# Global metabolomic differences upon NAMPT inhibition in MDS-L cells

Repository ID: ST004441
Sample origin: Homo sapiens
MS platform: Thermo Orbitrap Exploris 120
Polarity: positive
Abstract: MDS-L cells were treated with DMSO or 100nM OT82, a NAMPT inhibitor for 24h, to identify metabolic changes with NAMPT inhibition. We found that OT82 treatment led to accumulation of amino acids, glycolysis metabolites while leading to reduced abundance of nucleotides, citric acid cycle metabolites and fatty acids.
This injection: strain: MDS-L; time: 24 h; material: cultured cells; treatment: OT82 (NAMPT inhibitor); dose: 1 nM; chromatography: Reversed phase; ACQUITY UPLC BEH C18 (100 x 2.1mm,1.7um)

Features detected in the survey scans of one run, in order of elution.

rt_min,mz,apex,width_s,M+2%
4.50,112.021,3.6e4,4,-
4.51,110.009,3.7e4,5,-
4.51,207.017,3.1e4,1,-
4.51,104.030,2.8e4,2,-
4.51,119.029,9.9e4,4,-
4.51,119.536,3.3e4,4,-
4.51,167.070,3.1e4,13,-
4.51,256.264,2.8e4,16,-
4.51,121.065,4.0e5,1,-
4.51,113.029,7.2e4,2,-
4.51,87.506,5.2e4,5,-
4.51,96.515,3.9e4,10,-
4.52,112.520,1.2e5,4,-
4.52,100.932,3.8e4,8,-
4.52,72.937,3.6e4,8,-
4.53,157.086,3.3e4,8,-
4.53,100.014,3.0e5,1,-
4.53,70.013,2.5e5,2,-
4.53,156.102,2.9e4,9,-
4.53,97.534,2.9e4,2,-
4.54,246.954,6.9e4,3,-
4.54,241.949,5.5e4,2,-
4.54,91.054,3.4e4,13,-
4.54,203.931,2.5e5,2,-
4.54,205.928,1.5e5,2,-
4.54,223.938,1.3e5,2,-
4.54,143.959,1.2e5,3,-
4.54,231.970,1.2e5,2,-
4.54,244.957,1.0e5,2,-
4.54,239.952,7.0e4,2,-
4.54,215.957,6.3e4,2,-
4.54,233.967,4.4e4,3,-
4.54,238.431,4.2e4,1,-
4.54,200.991,3.7e4,5,-
4.54,271.894,3.1e4,10,-
4.54,84.960,3.1e4,12,-
4.54,204.931,3.0e4,1,-
4.54,199.029,2.9e4,6,-
4.55,100.014,2.6e5,2,-
4.55,221.941,1.6e5,2,-
